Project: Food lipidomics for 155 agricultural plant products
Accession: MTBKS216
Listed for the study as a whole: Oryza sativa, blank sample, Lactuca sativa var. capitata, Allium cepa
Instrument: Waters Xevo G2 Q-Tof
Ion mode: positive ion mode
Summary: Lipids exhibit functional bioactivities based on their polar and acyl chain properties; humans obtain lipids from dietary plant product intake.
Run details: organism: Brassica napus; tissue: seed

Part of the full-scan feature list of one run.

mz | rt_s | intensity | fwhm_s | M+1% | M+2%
1040.8432 | 427 | 9.2e2 | 12 | - | -
900.7667 | 427 | 8.8e2 | 7 | 61 | -
725.6814 | 427 | 8.1e2 | 6 | - | -
932.8011 | 427 | 8.1e2 | 7 | - | -
1046.8393 | 427 | 5.7e2 | 8 | - | -
903.8041 | 427 | 4.6e2 | 5 | - | -
963.8545 | 427 | 4.3e2 | 11 | - | -
1001.8374 | 428 | 1.7e3 | 10 | - | -
1040.8763 | 428 | 1.6e3 | 10 | 64 | -
891.6972 | 428 | 9.6e2 | 4 | - | -
982.8359 | 428 | 7.6e2 | 8 | - | -
1018.8582 | 428 | 6.8e2 | 8 | - | -
1065.8860 | 428 | 5.3e2 | 11 | - | -
949.8130 | 428 | 4.1e2 | 8 | 95 | -
711.6532 | 428 | 4.0e2 | 6 | - | -
1034.8907 | 429 | 1.6e3 | 9 | - | -
932.7727 | 429 | 7.4e2 | 7 | - | -
1004.8170 | 429 | 7.4e2 | 7 | - | -
1032.8435 | 429 | 5.6e2 | 13 | - | -
433.3222 | 429 | 4.5e2 | 11 | - | -
1036.9047 | 429 | 3.4e2 | 12 | - | -
1090.8818 | 429 | 3.1e2 | 10 | - | -
953.7922 | 431 | 1.9e3 | 7 | - | -
992.8016 | 431 | 1.6e3 | 12 | - | -
1027.8557 | 431 | 1.6e3 | 11 | 90 | -
1072.8744 | 431 | 9.3e2 | 9 | - | -
1057.8762 | 431 | 9.1e2 | 5 | - | -
931.7986 | 431 | 6.0e2 | 7 | - | -
477.3700 | 431 | 5.5e2 | 10 | - | -
918.8189 | 432 | 8.8e2 | 6 | - | -
1011.8335 | 432 | 6.0e2 | 7 | - | -
918.7101 | 432 | 5.8e2 | 4 | - | -
875.7539 | 432 | 3.7e2 | 9 | - | -
1071.9169 | 432 | 3.6e2 | 9 | - | -
958.8025 | 433 | 1.2e3 | 12 | - | -
1056.8864 | 433 | 1.2e3 | 8 | - | -
838.6945 | 433 | 1.0e3 | 7 | - | -
1073.8928 | 433 | 9.6e2 | 7 | - | -
171.1536 | 433 | 9.3e2 | 9 | - | -
982.7794 | 433 | 7.5e2 | 4 | - | -
